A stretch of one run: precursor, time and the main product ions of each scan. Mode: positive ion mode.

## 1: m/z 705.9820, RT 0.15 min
mz,intensity
223.0242,18
256.9599,15
276.9873,16
290.8763,13
399.2008,12
440.4009,14
442.3074,12
530.9635,12
562.0104,19
562.6380,16
568.9767,14
570.0690,13
582.0005,21
591.7054,14
622.0349,17
640.9900,16
644.0042,100
644.1219,13
644.9996,25
646.0159,13
655.0637,13
705.9821,26

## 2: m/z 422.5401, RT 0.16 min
mz,intensity
112.9883,57
119.0001,47
150.0303,48
178.9868,57
220.9960,60
228.9960,55
239.0421,51
259.0730,55
320.0721,50
328.9918,56
331.2228,100
339.9652,54
352.9483,51
357.2103,55
358.2059,50
359.2205,60
363.1761,49
367.0033,58
377.0195,64
381.9279,56
383.2358,48
389.2434,55

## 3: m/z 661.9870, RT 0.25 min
mz,intensity
158.9895,7
177.0193,6
195.9644,6
252.9592,9
340.8466,7
358.0102,5
397.9732,5
412.3538,6
440.8354,6
479.0613,6
480.9842,6
519.9648,7
526.9358,5
539.9991,5
567.3351,6
594.3809,6
622.0510,5
622.4084,8
640.9906,5
651.2797,5
659.9847,100
661.9900,17

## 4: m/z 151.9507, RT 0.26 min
mz,intensity
94.0629,3
101.0078,4
105.9451,3
105.9640,4
106.0639,3
108.0800,4
108.9279,3
110.9802,3
119.0175,11
120.0227,3
120.0791,14
123.0990,3
128.0203,4
128.9589,3
132.0119,4
134.0973,26
135.1043,71
136.1095,13
137.0205,3
140.0012,4
149.1166,4
150.1279,100

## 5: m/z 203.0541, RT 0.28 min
mz,intensity
98.9751,11
111.0178,19
112.0306,29
113.0328,13
120.0292,13
126.0213,12
131.0013,19
136.9646,13
138.0275,21
140.9716,10
143.0348,11
147.0308,25
156.0353,89
156.9830,23
157.1429,11
158.0577,11
158.9799,30
160.9779,12
163.0197,11
173.0645,11
191.0205,10
203.0527,100

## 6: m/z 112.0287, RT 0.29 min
mz,intensity
95.0227,22
95.0382,17
96.0087,50
97.0137,25
109.0504,30
110.0590,100

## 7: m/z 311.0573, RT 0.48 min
mz,intensity
99.0967,5
110.9781,5
111.9815,5
127.0861,10
131.0037,5
154.9527,5
155.0807,100
156.0871,15
159.0302,5
160.8796,5
163.0375,5
174.9870,5
176.0541,5
196.9937,5
200.0191,6
214.0748,5
223.0688,6
247.0247,5
267.1463,5
272.0052,6
289.0809,9
309.2152,5

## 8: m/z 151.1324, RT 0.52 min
mz,intensity
106.0660,4
108.0800,4
110.9708,5
115.0262,5
120.0807,22
121.0781,4
122.0567,4
123.0150,5
126.0353,6
126.0532,5
129.0357,4
131.0009,5
132.0122,5
132.9557,5
134.0955,66
135.1035,100
136.1060,14
137.1035,4
147.0301,5
148.1083,4
149.0666,6
151.1303,33

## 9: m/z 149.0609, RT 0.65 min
mz,intensity
90.9734,3
94.0648,4
102.0465,4
103.0590,3
104.0080,3
105.0314,4
105.0702,3
107.0853,3
110.0106,4
120.0827,10
120.1077,4
122.0963,4
131.0487,3
132.0046,10
134.0950,18
135.0614,4
135.1044,100
135.1354,4
136.0601,4
136.1061,15
137.0275,4
139.0641,3

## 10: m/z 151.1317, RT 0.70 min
mz,intensity
97.9904,5
110.9792,4
111.0085,6
111.0945,6
112.0131,6
112.0278,2
120.0812,4
121.0408,3
122.0941,3
131.9318,4
132.0032,10
132.0782,5
133.9696,3
134.0950,27
135.0035,5
135.1039,100
135.8744,3
136.1101,20
137.1067,4
148.9524,4
151.1313,24

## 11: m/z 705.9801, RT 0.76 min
mz,intensity
209.0612,12
390.2768,11
398.4060,12
400.9604,18
413.9962,10
426.8539,11
479.9415,13
487.1360,10
490.9429,10
520.0374,16
536.8820,9
559.9929,10
578.1086,12
593.4835,16
595.0166,10
602.0329,16
619.0961,9
622.0300,18
644.0065,100
645.0153,24
645.1638,15
705.9750,22

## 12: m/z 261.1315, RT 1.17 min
mz,intensity
95.0731,18
104.0059,16
143.0396,12
149.0107,11
167.0819,14
168.0820,11
172.1155,13
174.0556,13
174.9916,17
195.0782,12
196.9257,16
212.0123,14
213.0905,13
214.9580,14
214.9813,14
221.8963,13
225.9793,15
234.9825,13
243.0847,13
245.0331,11
259.0392,11
261.1293,100

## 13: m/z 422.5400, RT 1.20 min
mz,intensity
99.9923,58
112.9926,53
125.0141,49
131.0032,87
156.8986,48
182.0914,45
183.0110,47
205.0293,44
211.0370,45
211.0861,40
223.0391,41
258.9097,40
259.0346,37
269.0951,54
276.1301,39
301.0514,53
330.2095,43
339.1948,50
355.1953,45
377.0090,100
397.0249,49
405.0995,38

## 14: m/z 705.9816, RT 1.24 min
mz,intensity
134.9989,13
184.0409,14
184.0706,12
344.2130,10
354.9439,12
354.9889,11
358.9747,16
406.9320,11
455.9724,10
492.9247,11
508.5287,15
517.9924,14
540.1701,11
593.9780,10
602.0294,12
611.8431,12
611.9465,10
618.0911,10
633.9052,10
644.0070,100
645.0090,42
655.4966,11

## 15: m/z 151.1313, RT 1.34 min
mz,intensity
106.0660,8
107.0624,11
109.0775,13
116.9331,14
120.0804,8
121.0865,11
122.9820,12
123.0075,10
123.0371,8
123.0895,9
130.9986,9
131.0214,9
131.9548,9
132.0005,16
132.0787,8
134.0956,65
135.1032,100
136.1046,23
137.1044,9
143.0206,11
148.1138,9
151.1297,31

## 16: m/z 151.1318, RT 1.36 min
mz,intensity
109.0712,9
110.0097,5
114.9878,6
119.1022,7
120.0815,7
121.0759,7
123.0858,8
128.0181,5
132.0025,9
133.0061,9
134.0956,44
135.0017,10
135.1038,100
136.0763,6
136.1057,22
136.8272,5
146.9987,8
151.1319,40

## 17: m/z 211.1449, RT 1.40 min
mz,intensity
98.0637,15
114.0910,11
120.0772,10
125.9896,13
131.0009,8
138.1246,20
140.9550,13
143.0110,12
154.0770,14
162.0074,13
169.0897,13
169.9526,12
170.0045,9
171.0518,13
172.0397,13
175.1180,15
176.9848,8
181.0535,11
187.0608,14
193.9940,8
194.9348,11
211.1436,100

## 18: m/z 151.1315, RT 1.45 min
mz,intensity
110.9750,7
119.0739,7
120.0826,23
121.0146,9
122.1007,8
123.0967,10
128.0204,4
132.0020,14
133.0911,7
134.0950,57
134.9411,9
135.0614,8
135.1040,100
136.0484,10
136.1060,14
149.1200,8
151.1324,32

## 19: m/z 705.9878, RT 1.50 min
mz,intensity
270.0460,12
299.0071,15
411.9497,12
441.9769,13
477.0639,10
479.0961,12
489.1454,13
506.3590,13
524.0023,13
524.9549,11
530.3813,15
583.5717,11
594.8175,9
605.1324,10
622.0352,26
639.4945,10
644.0142,100
644.0875,10
644.7847,13
645.0052,30
645.3610,9
705.9829,19

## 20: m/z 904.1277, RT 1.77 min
mz,intensity
281.0979,6
283.1043,74
284.1056,22
284.1677,5
301.0996,6
387.9919,7
469.9401,8
530.0146,8
596.7556,6
601.5540,9
622.0262,6
638.0256,12
644.0056,100
644.4915,7
645.0090,34
651.0052,9
669.0790,7
703.4068,6
713.1310,7
713.9072,7
726.4955,6
772.9999,6

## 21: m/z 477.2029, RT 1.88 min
mz,intensity
168.0536,4
179.1147,4
235.0749,7
253.0885,9
257.0972,3
271.1005,4
280.0943,6
281.0804,21
283.1047,100
284.1062,10
299.0897,26
300.0943,6
301.1158,4
317.1003,17
318.1041,5
319.8763,4
323.0914,3
335.0959,4
346.1617,3
396.1451,5
449.1948,5
455.5519,4

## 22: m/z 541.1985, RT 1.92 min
mz,intensity
280.0984,3
283.1047,100
284.1062,13
285.1140,3
299.0692,7
300.0733,4
301.1148,2
317.0782,12
318.0800,3
335.0888,11
336.0938,3
345.0748,13
346.0788,2
346.1620,2
347.1128,2
363.0850,9
364.0913,2

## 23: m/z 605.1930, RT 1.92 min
mz,intensity
155.0831,15
262.9958,14
272.0119,15
280.0962,100
287.0750,14
299.0713,22
314.9374,14
317.0790,85
318.0869,39
330.0339,15
335.0876,56
336.0934,28
345.0762,69
346.0845,26
363.0829,58
364.0416,15
381.1661,15
407.1852,17
410.1569,39
427.0597,29
560.1895,17
605.1954,21

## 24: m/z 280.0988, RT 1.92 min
mz,intensity
98.9720,29
107.0521,31
136.0766,37
140.0045,29
142.0204,32
154.0708,36
162.1317,46
169.1287,31
170.1032,33
177.1730,38
180.0428,32
189.0457,34
204.0019,31
215.1127,32
219.1080,32
234.1109,29
235.0772,53
235.1199,29
248.0341,38
261.1234,29
271.0936,28
280.0967,100

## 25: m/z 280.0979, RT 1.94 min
mz,intensity
126.0063,29
127.0877,27
154.0721,77
154.1438,31
175.0101,32
177.1651,30
179.1174,25
187.0391,31
189.9271,35
193.9276,27
208.0905,33
211.0313,28
219.1084,100
221.1263,25
225.1096,30
234.1079,54
237.1197,28
254.0081,28
261.1263,47
265.0946,36
267.0554,29
280.0963,83

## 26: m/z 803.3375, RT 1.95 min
mz,intensity
280.0957,59
281.0964,13
283.1037,96
284.1079,27
299.0690,31
317.0800,29
318.0831,14
335.0865,35
345.0749,100
346.0778,18
363.0822,46
364.0948,27
410.1514,35
410.6536,16
411.6652,14
540.2090,13
540.7126,20
541.1946,19
542.2025,16
559.1839,13
605.1876,43
606.1936,20

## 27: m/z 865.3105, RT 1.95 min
mz,intensity
261.1337,17
299.0739,25
317.0807,27
320.0722,18
335.0515,44
335.0916,44
336.0963,32
345.0752,89
346.0834,22
347.0785,20
363.0846,80
364.0883,33
365.0922,21
388.1097,18
510.0965,18
559.1826,25
588.1722,17
592.1366,21
605.1895,100
606.1944,27
608.2223,18
660.0345,18

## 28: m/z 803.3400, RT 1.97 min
mz,intensity
280.0951,100
283.1053,62
284.1071,14
299.0705,17
317.0782,16
335.0909,23
345.0742,67
346.0828,15
347.0827,12
363.0854,51
364.0812,20
410.1554,72
410.6531,29
411.1586,21
540.2127,12
540.7211,12
541.2072,13
542.2029,11
543.2184,20
544.2213,11
559.1850,23
605.1970,27

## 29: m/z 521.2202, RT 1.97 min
mz,intensity
107.0482,4
136.0755,13
147.0398,3
155.0822,7
233.1266,5
261.1226,100
262.1252,14
519.2143,5

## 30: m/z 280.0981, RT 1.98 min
mz,intensity
98.0646,19
99.0512,14
104.0182,16
107.0503,27
136.0766,43
139.0313,16
148.9840,16
150.0231,14
163.0175,16
165.0410,15
174.0163,16
175.0067,26
188.1048,13
193.0279,48
207.0948,16
209.0267,15
221.1173,14
223.0421,14
228.9629,16
259.0346,17
261.1226,45
280.0948,100

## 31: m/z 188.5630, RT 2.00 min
mz,intensity
89.9399,8
104.0080,8
107.0478,14
110.0294,9
110.9730,9
123.0327,8
128.0420,10
132.0391,8
137.0135,8
137.0498,13
145.0436,9
146.0552,19
150.0399,25
150.9532,10
154.0499,8
159.0046,10
159.0442,27
168.0477,62
171.1092,9
177.0553,100
183.0568,9
186.0650,9

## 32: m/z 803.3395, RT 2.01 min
mz,intensity
214.0427,11
214.9550,10
280.0989,33
281.1029,11
283.1044,100
284.1090,26
299.0759,14
300.0611,9
335.0893,13
345.0738,9
355.0977,9
363.0903,15
369.0938,9
410.1563,16
410.6576,28
447.0465,10
540.2133,19
540.7085,10
543.2123,20
562.7844,13
599.6372,12
717.9435,9

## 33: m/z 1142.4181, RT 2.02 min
mz,intensity
260.9278,13
261.1207,20
283.0996,20
335.0853,19
362.0633,52
363.0701,24
380.0724,83
381.0772,22
394.0958,16
407.1007,15
547.0468,14
573.0093,13
622.1782,100
623.1795,45
624.1223,14
626.0430,14
694.0325,17
758.1544,14
860.0572,14
882.2616,23
883.3053,19
884.3000,20

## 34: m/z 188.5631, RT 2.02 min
mz,intensity
100.9338,17
107.0475,21
110.9770,13
128.0452,30
133.0452,13
134.9874,15
137.0484,17
138.0217,13
139.1204,13
145.9366,18
146.0550,35
154.0211,16
158.0098,16
158.9719,14
159.0020,15
159.0451,39
163.0045,13
168.0477,63
172.0241,15
177.0573,100
179.0054,13
186.0605,16

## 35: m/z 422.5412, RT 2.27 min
mz,intensity
112.9926,100
131.0001,95
133.9973,52
143.8596,67
185.0548,49
189.0176,76
227.8921,46
248.0361,60
288.9956,50
290.1640,54
299.0588,66
313.2003,82
321.1198,55
322.0656,54
331.2241,58
333.9111,69
339.1888,56
348.1084,46
375.2176,57
377.0084,57
393.9656,51
397.0170,56

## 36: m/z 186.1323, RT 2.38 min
mz,intensity
98.0613,16
98.1008,19
102.0164,15
112.1132,24
114.0937,28
116.9746,15
128.0542,25
128.9837,15
129.0719,16
140.1063,100
141.1108,25
149.9475,16
157.1336,80
159.1376,15
160.0250,16
161.0387,15
165.0052,16
168.0252,16
170.0408,15
173.0567,15
174.9705,16
186.1293,45

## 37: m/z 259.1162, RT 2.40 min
mz,intensity
102.9472,11
134.0525,10
136.0794,12
143.0491,14
150.9997,10
165.0001,10
171.0313,10
171.0701,11
178.8990,12
180.1015,13
189.0406,10
190.9762,13
204.0899,10
204.1127,12
211.0229,13
217.0375,11
219.1066,11
235.0161,10
239.0360,10
239.1375,13
257.2488,17
259.1140,100

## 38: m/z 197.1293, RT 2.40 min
mz,intensity
104.0080,10
124.9874,11
128.0362,12
128.9905,10
136.0531,12
141.1386,17
143.0349,11
152.0408,12
154.0869,12
155.0820,10
158.0023,10
161.0451,13
165.0614,11
169.1297,12
169.9838,14
170.9634,11
171.1508,10
177.1358,11
181.0777,13
185.1288,13
189.0449,12
197.1269,100

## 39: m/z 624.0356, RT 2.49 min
mz,intensity
331.9526,2
393.9700,3
413.9773,4
415.9709,2
455.9863,3
475.9915,3
477.9886,4
540.0051,12
558.0134,4
622.0287,100
624.0317,2

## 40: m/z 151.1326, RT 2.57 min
mz,intensity
103.0502,8
110.9771,8
119.0175,9
120.0792,7
122.0963,8
124.0104,9
128.0182,8
129.0425,7
132.0042,15
133.0888,10
134.0949,51
135.1041,100
136.1083,21
136.9273,6
137.0718,4
137.1090,8
148.1084,7
149.0569,9
151.1288,14

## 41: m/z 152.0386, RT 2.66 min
mz,intensity
96.9921,6
100.9557,5
105.9963,7
112.0047,4
120.0826,7
122.9841,7
132.0062,11
132.0256,5
134.0948,30
135.0035,9
135.1038,57
135.1307,4
136.1067,15
148.1155,7
150.1271,100

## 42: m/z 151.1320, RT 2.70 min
mz,intensity
97.0157,9
106.0680,10
106.9553,6
110.0148,10
112.0279,10
117.0736,8
118.0634,11
119.9834,9
120.0822,13
121.9952,5
124.9540,6
128.0226,7
128.9882,6
132.0025,13
132.0837,9
134.0953,36
135.1033,100
136.1068,43
137.1113,8
140.9621,5
149.0228,6
151.1303,46

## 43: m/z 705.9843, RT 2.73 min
mz,intensity
103.0057,8
211.1381,7
268.1165,9
285.0204,9
294.9977,8
359.9180,8
382.0290,7
450.0633,9
455.9638,10
464.4684,7
482.8451,9
509.0090,9
561.9631,8
578.3813,7
602.0195,11
603.1365,10
622.0181,13
634.4314,10
644.0055,100
645.0041,34
646.0334,16
705.9838,15

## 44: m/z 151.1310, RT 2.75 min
mz,intensity
93.0657,7
106.0639,6
107.0521,7
110.9729,7
118.9198,7
119.0728,8
120.0823,8
121.0825,5
130.9971,14
132.0030,27
134.0966,38
134.9365,5
135.1044,100
136.1095,18
137.1160,6
138.0521,9
151.1318,45

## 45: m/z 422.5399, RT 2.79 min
mz,intensity
97.9668,27
115.9545,28
130.9982,87
149.0128,29
151.0046,30
165.1101,34
172.9887,28
223.0511,29
238.9961,61
241.9805,27
247.1218,29
251.0542,32
253.1398,31
284.9736,31
297.9449,32
359.0466,40
375.8154,28
376.9351,31
377.0094,100
378.0221,30
379.0089,27
400.9685,27

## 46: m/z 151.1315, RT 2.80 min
mz,intensity
95.0712,10
105.0559,7
106.0640,10
107.0707,10
110.9730,8
120.0789,10
122.0172,8
122.0986,9
124.0082,8
130.9964,7
131.9297,8
131.9708,11
134.0961,39
134.9458,8
135.1050,100
135.1540,12
136.1080,29
136.9483,9
137.1091,9
148.1107,9
148.9622,10
151.1306,27

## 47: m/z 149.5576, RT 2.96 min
mz,intensity
90.9809,16
91.0569,16
93.0695,15
107.0068,17
107.0644,17
116.9703,13
117.0241,17
118.0792,17
120.0810,49
121.0824,20
122.0171,15
124.0148,11
128.9882,18
129.0492,19
132.0034,30
132.0805,15
134.0594,8
134.0965,56
135.1047,100
135.1354,16
136.1101,35
137.9866,11

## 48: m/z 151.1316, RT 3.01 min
mz,intensity
87.9803,7
107.0727,7
108.0800,6
109.0297,5
111.0568,7
120.0808,16
122.0546,8
128.9860,6
129.1081,4
132.0057,6
134.0572,6
134.0962,66
134.1240,6
135.1041,100
135.1294,7
135.9046,3
136.1066,31
149.1225,6
151.1290,19

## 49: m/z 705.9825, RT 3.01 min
mz,intensity
307.8959,10
323.8717,10
389.3064,17
399.0460,13
422.2000,12
429.9929,12
443.3020,12
446.4946,14
456.5209,10
529.9737,10
575.9097,13
582.0008,12
602.0181,12
605.4362,13
616.9886,10
636.9456,13
644.0071,100
644.9964,19
645.0497,10
646.0236,10
651.0056,17
705.9787,11

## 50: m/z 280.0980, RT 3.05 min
mz,intensity
103.0563,50
107.0473,53
121.0912,50
123.0394,47
124.0614,50
153.0905,53
154.9800,50
166.9384,50
168.0511,55
182.0807,50
192.9782,49
195.0878,50
195.9365,49
211.9429,86
230.0755,49
237.1001,97
251.1677,62
261.1144,48
265.0965,100
277.0569,52
278.0616,49
280.0987,58

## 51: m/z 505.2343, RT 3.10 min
mz,intensity
123.9926,6
159.0161,10
169.0302,6
233.1252,6
249.0899,18
267.1004,31
285.1149,20
286.1179,9
295.0979,38
296.0984,16
297.0601,12
303.1231,16
307.0687,6
313.1057,100
314.1103,17
321.1268,8
328.0972,7
331.1161,45
332.1175,12
353.1764,6
490.2596,7
505.2298,34

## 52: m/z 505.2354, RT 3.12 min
mz,intensity
130.9989,16
177.0206,20
207.0976,14
211.0352,14
249.0921,26
267.1016,63
268.1096,12
285.1147,49
295.0511,18
295.0973,71
295.2610,13
296.0953,24
297.0632,42
297.1356,15
303.1216,24
313.1059,100
331.1175,69
332.1159,14
414.8835,12
415.1561,17
433.1765,17
505.2296,71

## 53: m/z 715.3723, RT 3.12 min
mz,intensity
249.0887,6
267.0995,12
279.0508,8
285.1133,7
295.0958,43
295.1892,5
296.0959,9
297.0632,15
298.0706,7
313.1072,100
314.1093,15
331.1171,49
332.1183,9
333.1172,5
387.1592,5
477.2480,5
505.2315,62
506.2366,39
507.1980,11
523.2434,46
524.2434,13
625.2873,5

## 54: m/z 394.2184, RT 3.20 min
mz,intensity
101.9460,40
112.9947,40
119.0023,38
120.0771,49
126.1314,40
131.0031,54
197.1305,39
203.1158,54
206.0506,47
211.0629,47
212.0789,61
212.9871,45
253.0667,42
267.1202,48
270.9754,45
299.1103,54
306.9919,44
319.0616,47
329.1867,38
348.9962,100
377.0120,50
391.9691,46

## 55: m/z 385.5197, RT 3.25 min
mz,intensity
131.0037,34
132.9626,14
135.1100,16
149.0094,14
152.1022,15
177.0065,100
211.1342,15
227.0157,14
249.0921,27
267.1048,24
295.0954,37
299.0726,16
304.1359,15
308.1334,17
313.1060,31
314.1129,24
321.1306,15
331.1196,19
339.1232,27
354.0913,15
357.1346,33
375.1432,36

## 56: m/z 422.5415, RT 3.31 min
mz,intensity
131.0032,20
149.0120,19
168.0949,19
182.9733,26
195.0155,22
202.9599,19
209.1389,22
211.1433,100
212.1457,21
272.9283,22
288.9786,22
296.2015,21
301.1031,26
313.2033,21
326.2075,26
331.2123,31
337.0324,27
354.2282,19
361.3996,21
377.0143,90
380.0439,21
397.0130,19

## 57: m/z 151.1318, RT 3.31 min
mz,intensity
96.0790,6
110.9729,4
116.9315,6
120.0820,8
121.0871,7
132.0037,6
133.0911,6
134.0961,39
134.9411,5
135.1042,100
136.1073,23
137.1137,6
149.0593,6
151.1309,30

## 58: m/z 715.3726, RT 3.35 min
mz,intensity
249.0922,5
267.1036,10
285.1104,5
295.0957,73
296.1000,10
297.1060,3
303.1210,8
304.1200,4
313.1064,93
314.1118,12
315.1145,4
331.1169,64
332.1240,11
477.2363,10
505.2312,100
506.2337,41
507.2337,9
508.2353,4
523.2411,57
524.2460,17
525.2524,5
527.2396,3

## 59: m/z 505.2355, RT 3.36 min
mz,intensity
249.0919,30
250.0909,6
251.1059,6
252.0990,6
267.1003,38
285.1120,33
286.1177,7
287.1188,7
295.0962,48
296.0976,6
296.1406,6
303.0852,6
303.1245,22
313.1062,100
314.1073,25
315.1154,9
331.1154,72
332.1191,17
333.1178,7
335.1182,6
477.2425,10
478.2630,6

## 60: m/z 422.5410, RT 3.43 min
mz,intensity
131.0009,41
161.0135,42
211.1431,75
212.1486,37
215.1069,36
225.0201,36
240.9970,50
290.0047,42
295.1893,37
295.9694,47
300.8857,42
303.1233,38
329.0750,38
329.9311,40
331.0056,40
331.0744,38
333.9377,38
351.9583,36
356.1975,56
377.0185,100
378.0215,47
403.1632,42

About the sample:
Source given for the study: mixed oral bacterial isolates
Instrument: maXis
Preparation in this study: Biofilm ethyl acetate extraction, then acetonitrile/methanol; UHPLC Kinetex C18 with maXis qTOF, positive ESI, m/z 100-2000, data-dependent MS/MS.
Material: biofilm extract
Title: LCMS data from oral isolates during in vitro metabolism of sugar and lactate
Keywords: oral bacteria
MassIVE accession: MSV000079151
